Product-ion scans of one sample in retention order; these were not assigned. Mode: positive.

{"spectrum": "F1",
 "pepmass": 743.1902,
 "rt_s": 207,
 "msms": {"394.0805": 100, "395.0794": 16, "517.9951": 13, "673.9507": 12, "322.0698": 12, "392.1841": 12, "135.0196": 11, "527.1337": 11, "477.0544": 11, "316.1040": 11, "204.0054": 10, "360.0191": 10, "396.0861": 10, "351.1649": 10}}

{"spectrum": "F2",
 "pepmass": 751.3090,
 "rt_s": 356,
 "msms": {"437.1945": 100, "438.1984": 22, "504.1219": 11, "147.0137": 8, "336.2539": 8, "433.4214": 8, "563.0801": 8, "342.0860": 8, "438.2563": 7, "277.9763": 7, "335.9259": 7, "223.0263": 7, "248.9687": 7, "364.7455": 7}}

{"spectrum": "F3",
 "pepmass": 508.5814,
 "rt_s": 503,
 "msms": {"508.5879": 100, "120.0085": 20, "263.1582": 18, "293.9461": 16, "501.7414": 16, "189.0502": 16, "233.0311": 16, "256.3054": 16, "365.1363": 16, "119.0891": 15, "164.9339": 14, "337.0939": 13, "386.8598": 13, "216.9173": 12}}

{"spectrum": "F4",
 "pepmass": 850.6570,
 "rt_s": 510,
 "msms": {"184.0714": 100, "540.3138": 15, "645.2184": 14, "86.0992": 14, "437.8360": 13, "326.9973": 13, "607.8290": 13, "213.9121": 12, "370.9908": 12, "380.8229": 12, "483.9084": 12, "496.0798": 12, "334.8445": 11, "590.4727": 11}}

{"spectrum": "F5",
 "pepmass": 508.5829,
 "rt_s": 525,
 "msms": {"508.5814": 100, "127.0829": 13, "235.0627": 13, "268.3011": 13, "371.1634": 13, "85.1006": 12, "284.3329": 11, "418.3373": 11, "87.0425": 11, "98.9979": 11, "270.3141": 10, "90.0578": 10, "244.8424": 10, "299.3044": 9}}

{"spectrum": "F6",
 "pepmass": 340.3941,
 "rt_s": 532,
 "msms": {"340.3939": 100, "185.0973": 12, "280.1954": 12, "324.3327": 9, "96.0847": 8, "117.0568": 8, "227.0737": 8, "285.1353": 8, "286.1096": 7, "338.1311": 6, "164.9266": 6}}

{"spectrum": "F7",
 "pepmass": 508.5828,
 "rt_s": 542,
 "msms": {"508.5862": 100, "135.0058": 11, "176.0815": 11, "422.1316": 11, "168.0351": 10, "208.8889": 9, "378.1860": 9, "506.3786": 9, "184.8883": 8, "254.1365": 8, "300.8784": 8, "300.8129": 8, "265.0840": 7, "405.2715": 7}}

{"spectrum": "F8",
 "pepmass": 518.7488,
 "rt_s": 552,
 "msms": {"135.0012": 100, "266.8509": 62, "115.1161": 57, "252.8768": 57, "270.3076": 57, "198.9931": 55, "210.0859": 55, "278.0097": 55, "516.3271": 55, "254.8311": 54, "193.0565": 52, "162.0491": 50, "140.9047": 49, "176.0631": 49}}

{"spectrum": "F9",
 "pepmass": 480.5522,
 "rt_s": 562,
 "msms": {"480.5516": 100, "112.8579": 11, "82.9451": 11, "127.1479": 11, "170.9648": 10, "182.8966": 10, "308.0236": 10, "352.1752": 10, "420.2466": 9, "162.0515": 9, "230.1300": 9, "270.3140": 9, "185.8902": 9, "478.3797": 9}}

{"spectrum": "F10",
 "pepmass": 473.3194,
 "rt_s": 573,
 "msms": {"361.1939": 100, "305.1281": 72, "249.0705": 53, "362.1967": 29, "107.9704": 18, "184.8891": 16, "106.0723": 14, "306.1480": 13, "361.1254": 12, "417.2524": 12, "250.0698": 12, "118.9700": 11, "333.1085": 11, "109.0991": 10}}

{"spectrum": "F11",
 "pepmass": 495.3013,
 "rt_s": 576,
 "msms": {"495.3044": 100, "184.8896": 49, "158.9914": 25, "242.8392": 23, "429.2846": 23, "235.0566": 21, "162.9943": 20, "479.7371": 18, "120.9840": 18, "167.9963": 17, "309.8653": 16, "154.0917": 16, "95.0836": 15, "258.1228": 15}}

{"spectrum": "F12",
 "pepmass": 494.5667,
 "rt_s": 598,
 "msms": {"494.5699": 100, "184.8898": 22, "158.9588": 16, "298.2084": 15, "254.2854": 14, "263.8651": 14, "242.2865": 14, "218.0462": 13, "167.0444": 13, "244.8518": 13, "290.9716": 13, "165.1689": 13, "151.0055": 12, "104.0064": 12}}

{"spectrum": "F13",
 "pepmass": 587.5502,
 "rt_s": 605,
 "msms": {"587.5516": 100, "184.8885": 26, "216.9218": 19, "133.0816": 16, "156.0324": 16, "346.7936": 16, "520.1687": 15, "301.1436": 15, "232.2487": 14, "312.1401": 14, "298.2562": 13, "184.0111": 13, "200.8678": 13, "249.8728": 13}}

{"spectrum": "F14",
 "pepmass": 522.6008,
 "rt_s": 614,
 "msms": {"522.6004": 100, "270.3176": 6, "480.5143": 5, "413.3158": 2, "481.5221": 2, "85.1027": 1, "95.0897": 1, "90.9799": 1, "520.3245": 1, "454.7063": 1, "487.3752": 1, "217.8442": 1, "455.4908": 1, "176.0819": 1}}

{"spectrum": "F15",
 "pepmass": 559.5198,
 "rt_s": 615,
 "msms": {"559.5216": 100, "398.0053": 13, "177.0710": 13, "184.8897": 12, "289.1743": 11, "132.9856": 11, "195.9707": 11, "216.9201": 11, "135.0014": 11, "182.8915": 11, "230.9847": 11, "158.9641": 10, "162.9946": 10, "167.0395": 10}}

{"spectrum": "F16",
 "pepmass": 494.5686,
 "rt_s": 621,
 "msms": {"494.5685": 100, "184.8878": 6, "87.0446": 4, "270.3222": 4, "235.0359": 4, "113.1329": 4, "162.9963": 4, "123.0903": 4, "282.3227": 4, "242.8469": 3, "242.2860": 3, "307.1180": 3, "452.4794": 3, "104.0128": 3}}

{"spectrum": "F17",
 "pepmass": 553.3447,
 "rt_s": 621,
 "msms": {"550.6310": 100, "497.2844": 50, "551.6326": 30, "498.2916": 17, "233.0288": 12, "249.8862": 11, "185.8853": 10, "215.0016": 9, "298.1268": 9, "282.3227": 9, "280.0426": 9, "497.3650": 9, "515.2944": 9, "226.9465": 9}}

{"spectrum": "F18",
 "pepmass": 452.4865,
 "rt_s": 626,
 "msms": {"452.4870": 100, "215.0981": 10, "168.0396": 9, "392.0242": 8, "336.7987": 8, "385.1733": 8, "216.9197": 8, "133.0877": 8, "285.3003": 7, "138.9060": 7, "258.1590": 7, "254.2927": 7, "158.9619": 7, "242.8498": 7}}

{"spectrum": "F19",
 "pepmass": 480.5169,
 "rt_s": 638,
 "msms": {"480.5182": 100, "256.2631": 23, "184.8869": 9, "228.2305": 8, "190.0144": 7, "90.9793": 7, "212.2417": 7, "189.8994": 6, "345.0908": 6, "242.8381": 6, "457.3264": 6, "194.0557": 6, "304.1817": 6, "285.2971": 6}}

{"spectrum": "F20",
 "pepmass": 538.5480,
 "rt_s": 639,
 "msms": {"282.2793": 100, "299.3070": 80, "281.2923": 67, "536.5833": 51, "216.9219": 38, "300.3121": 34, "190.0213": 30, "283.2811": 27, "233.0248": 23, "218.9246": 20, "538.5472": 20, "207.7621": 19, "176.0635": 19, "203.1205": 17}}

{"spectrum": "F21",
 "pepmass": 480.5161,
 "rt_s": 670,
 "msms": {"480.5168": 100, "258.2774": 20, "256.2637": 20, "176.0623": 19, "90.9807": 18, "312.1893": 16, "257.2695": 16, "278.8254": 16, "110.0750": 15, "162.0438": 15, "80.9423": 14, "198.8611": 14, "216.9210": 14, "285.1479": 14}}

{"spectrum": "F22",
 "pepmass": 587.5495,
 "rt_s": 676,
 "msms": {"587.5492": 100, "226.9494": 30, "190.0199": 18, "90.9940": 16, "341.0793": 16, "148.9774": 16, "215.1030": 16, "132.9830": 16, "162.0489": 16, "158.0128": 15, "253.9240": 15, "82.9451": 15, "124.9406": 15, "315.1785": 14}}

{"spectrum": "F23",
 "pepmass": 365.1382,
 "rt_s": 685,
 "msms": {"80.9496": 100, "184.8952": 83, "325.2207": 66, "161.0384": 63, "321.1573": 59, "249.9329": 57, "283.1611": 52, "263.1230": 49, "158.9652": 47, "240.1311": 47, "135.9151": 39, "324.2177": 36, "243.0882": 32}}

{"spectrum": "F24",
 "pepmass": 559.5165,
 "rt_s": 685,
 "msms": {"559.5156": 100, "218.9186": 26, "158.9610": 24, "226.9490": 20, "176.0732": 18, "206.8895": 17, "227.0018": 15, "295.8916": 15, "211.0379": 15, "256.9643": 15, "184.8863": 14, "321.1386": 14, "427.9216": 14, "317.8873": 14}}

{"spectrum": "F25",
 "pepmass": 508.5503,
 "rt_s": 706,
 "msms": {"508.5477": 100, "175.0909": 14, "182.0532": 11, "284.2947": 11, "365.1366": 11, "254.2795": 10, "407.9247": 10, "167.0391": 10, "242.8444": 10, "184.8859": 10, "171.0244": 9, "213.0262": 9, "256.2634": 9, "184.9967": 9}}

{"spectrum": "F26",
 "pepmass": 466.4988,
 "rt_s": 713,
 "msms": {"466.5023": 100, "464.5194": 21, "107.0572": 13, "162.0894": 11, "162.9973": 11, "224.2272": 11, "312.3157": 11, "270.2821": 10, "80.9486": 10, "89.0664": 9, "464.4898": 9, "109.1031": 9, "246.0444": 9, "147.0174": 9}}

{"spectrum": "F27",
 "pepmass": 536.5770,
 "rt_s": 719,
 "msms": {"536.5787": 100, "282.2776": 60, "299.3527": 24, "206.8939": 23, "284.2963": 22, "153.1629": 17, "320.0181": 17, "222.9772": 17, "274.1944": 16, "216.9198": 15, "254.0509": 15, "256.2547": 15, "107.9683": 15, "104.0075": 15}}

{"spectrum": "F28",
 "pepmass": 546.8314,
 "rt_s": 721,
 "msms": {"298.3419": 100, "216.9157": 96, "176.0631": 91, "284.8054": 85, "82.9452": 65, "80.9496": 61, "202.9810": 61, "206.8826": 59, "425.4999": 57, "275.9387": 56, "226.9866": 53, "226.9496": 53, "486.5497": 50, "158.9565": 49}}

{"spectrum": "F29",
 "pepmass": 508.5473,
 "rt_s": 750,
 "msms": {"508.5488": 100, "284.2994": 12, "256.2632": 8, "282.2766": 5, "189.0233": 4, "216.9205": 4, "171.1106": 4, "449.2016": 4, "110.0752": 4, "144.1358": 4, "186.1902": 4, "107.0801": 4, "207.9593": 4, "148.0087": 4}}

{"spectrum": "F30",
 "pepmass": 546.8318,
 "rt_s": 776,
 "msms": {"216.9184": 100, "298.3419": 64, "226.9513": 59, "206.8926": 40, "195.9621": 33, "148.0158": 32, "80.9484": 32, "135.0019": 30, "284.9670": 30, "234.9318": 29, "104.0064": 28, "176.0739": 27, "189.0285": 27, "191.0125": 27}}

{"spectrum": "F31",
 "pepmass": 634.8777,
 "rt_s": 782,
 "msms": {"226.9508": 100, "158.9646": 30, "287.1966": 14, "90.9768": 13, "216.9227": 13, "272.9584": 13, "448.8200": 13, "124.0846": 13, "206.8942": 12, "520.2741": 12, "382.8515": 12, "625.0505": 11, "304.8156": 11, "147.0116": 10}}

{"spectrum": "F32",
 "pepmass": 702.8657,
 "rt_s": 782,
 "msms": {"226.9495": 100, "158.9617": 19, "362.9290": 14, "430.9230": 14, "302.8059": 13, "359.9744": 11, "265.2526": 11, "161.0815": 10, "439.1400": 10, "159.9632": 10, "133.0828": 10, "284.9069": 10, "165.1146": 10, "216.9191": 9}}

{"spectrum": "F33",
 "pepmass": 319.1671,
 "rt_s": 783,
 "msms": {"319.1658": 100, "213.1132": 39, "278.1405": 27, "238.1100": 25, "237.1114": 21, "214.1112": 17, "179.0592": 10, "236.1031": 10, "147.0887": 8, "145.0623": 8, "263.0782": 7, "118.1584": 7, "246.0793": 7, "267.2346": 7}}

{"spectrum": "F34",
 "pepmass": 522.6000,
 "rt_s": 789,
 "msms": {"522.5964": 100, "279.0346": 11, "90.9769": 10, "450.1215": 9, "133.0908": 9, "253.8639": 9, "505.0643": 9, "184.0705": 8, "402.7897": 8, "297.0285": 8, "323.9561": 8, "248.2509": 8, "382.0849": 8, "148.1004": 7}}

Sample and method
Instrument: maXis
Run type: blank
Method: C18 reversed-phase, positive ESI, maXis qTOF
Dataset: Cross Sectional CF Sputum Samples
